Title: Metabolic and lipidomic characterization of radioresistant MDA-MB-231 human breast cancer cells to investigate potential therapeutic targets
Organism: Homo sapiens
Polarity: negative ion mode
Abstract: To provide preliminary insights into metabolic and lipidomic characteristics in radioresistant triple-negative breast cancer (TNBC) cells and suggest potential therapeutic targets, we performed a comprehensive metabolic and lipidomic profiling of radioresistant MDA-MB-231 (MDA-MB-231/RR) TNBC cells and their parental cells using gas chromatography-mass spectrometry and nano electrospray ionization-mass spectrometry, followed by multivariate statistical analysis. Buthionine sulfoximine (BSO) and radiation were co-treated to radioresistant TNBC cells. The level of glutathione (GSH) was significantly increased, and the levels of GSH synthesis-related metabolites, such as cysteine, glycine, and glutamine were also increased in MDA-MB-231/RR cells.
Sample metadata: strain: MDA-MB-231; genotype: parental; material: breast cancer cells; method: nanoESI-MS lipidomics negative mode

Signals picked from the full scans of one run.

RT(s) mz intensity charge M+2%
58 1090.4 2.7e3 - -
58 1038.5 2.5e3 - -
58 861.7 3.9e3 1 -
58 614.2 3.5e3 - -
58 750.5 2.8e3 - -
58 722.7 2.7e3 - -
58 1040.7 2.6e3 - -
58 845.4 2.4e3 1 -
58 628.2 2.4e3 - -
58 643.1 2.3e3 - -
58 578.4 4.3e3 - -
58 598.5 3.0e3 - -
58 811.1 2.5e3 - -
58 784.1 4.1e3 - -
58 810.7 3.9e3 - -
58 589.7 3.6e3 - -
58 556.9 3.5e3 - -
58 757.3 2.4e3 - -
58 805.6 3.7e3 - -
58 761.9 3.3e3 - -
58 613.7 3.1e3 - -
58 633.2 2.6e3 - -
58 599.3 2.4e3 - -
58 606.0 3.2e3 - -
58 806.3 2.9e3 - -
58 722.6 2.8e3 - -
58 550.7 2.4e3 - -
58 508.8 3.3e3 - -
58 1067.1 2.7e3 - -
58 551.7 2.7e3 - -
58 816.5 2.4e3 - -
58 1039.1 2.3e3 - -
58 510.7 3.5e3 - -
58 749.5 3.1e3 - -
58 838.1 2.8e3 1 -
58 581.2 2.8e3 - -
58 1069.6 2.3e3 - -
58 844.7 2.3e3 - -
59 534.1 3.2e3 - -
59 810.5 2.8e3 - -
59 1042.3 2.3e3 1 -
59 836.5 4.7e3 - -
59 575.9 3.4e3 - -
59 831.7 2.5e3 - -
59 791.6 2.4e3 - -
59 777.5 2.3e3 - -
59 549.5 2.3e3 - -
59 538.2 5.2e3 - -
59 592.1 4.7e3 - -
59 552.2 4.5e3 - -
59 551.2 3.9e3 - -
59 631.2 3.1e3 - -
59 889.7 2.6e3 - -
59 1042.6 2.3e3 - -
59 748.6 5.3e3 1 -
59 612.1 5.0e3 - -
59 578.1 4.7e3 - -
59 642.2 2.8e3 - -
59 861.5 3.9e3 - -
59 758.4 3.6e3 - -
59 774.5 3.2e3 - -
59 577.2 3.1e3 - -
59 581.1 3.0e3 - -
59 1062.5 2.6e3 - -
59 633.9 2.5e3 - -
59 857.6 2.5e3 1 -
59 512.2 2.4e3 - -
59 838.4 2.3e3 - -
59 863.7 5.0e3 - -
59 607.1 4.7e3 - -
59 762.3 3.2e3 - -
59 1065.8 2.4e3 - -
59 1031.5 2.4e3 - -
59 1062.3 2.3e3 - -
59 550.2 3.6e3 - -
59 1040.6 2.9e3 - -
59 784.7 2.9e3 - -
59 873.9 2.2e3 - -
59 721.5 2.2e3 - -
60 615.8 5.1e3 - -
60 611.3 4.9e3 - -
60 582.0 3.9e3 - -
60 872.4 2.3e3 - -
60 719.7 3.5e3 - -
60 640.0 3.0e3 - -
60 600.3 2.9e3 - -
60 716.6 2.6e3 1 -
60 1042.3 2.3e3 - -
60 597.8 3.2e3 - -
60 862.7 2.6e3 - -
60 631.6 2.3e3 - -
60 785.0 4.7e3 - -
60 759.4 4.5e3 - -
60 567.2 4.4e3 - -
60 580.2 4.1e3 - -
60 590.2 4.1e3 - -
60 806.9 3.6e3 - -
60 610.5 5.7e3 - -
60 807.0 4.6e3 - -
60 888.6 4.4e3 1 -
